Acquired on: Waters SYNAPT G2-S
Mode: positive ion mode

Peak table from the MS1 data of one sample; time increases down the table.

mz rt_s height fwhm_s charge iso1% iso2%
199.180 63 1.3e2 4 - - -
508.006 63 2.6e2 5 - - -
281.101 63 8.2e1 4 - - -
197.129 63 1.6e2 4 - - -
102.968 65 1.3e2 4 - - -
136.931 66 1.7e2 9 - - -
800.107 66 1.1e2 3 - - -
429.032 66 7.7e1 3 - - -
187.126 67 1.8e2 2 - - -
429.042 67 1.5e2 2 - - -
135.046 67 9.8e1 2 - - -
126.022 67 9.8e1 3 - - -
391.550 67 2.2e2 2 - - -
335.075 67 1.4e2 1 - - -
365.106 67 1.2e2 2 - - -
177.130 67 9.5e1 2 - - -
508.001 67 1.7e2 4 - - -
139.051 67 7.6e1 2 - - -
199.181 68 2.1e2 2 - - -
183.112 68 3.1e2 2 - - -
768.122 68 1.9e2 4 - - -
346.052 68 1.4e2 2 - - -
182.192 68 1.2e2 2 - - -
413.267 68 9.7e1 5 - - -
429.038 69 1.3e2 3 - - -
434.047 70 1.8e2 1 - - -
231.037 71 1.3e2 1 - - -
73.045 71 1.8e2 3 - - -
175.053 71 1.1e2 1 - - -
97.006 71 3.0e2 1 - - -
229.066 71 1.8e2 2 - - -
203.087 71 1.7e2 3 - - -
313.036 71 1.6e2 1 - - -
285.102 72 3.5e2 4 - - -
237.052 72 1.6e2 3 - - -
245.072 72 1.3e2 2 - - -
179.067 72 1.0e2 1 - - -
204.105 72 9.8e1 1 - - -
189.023 72 2.7e2 1 - - -
81.033 72 2.1e2 5 - - -
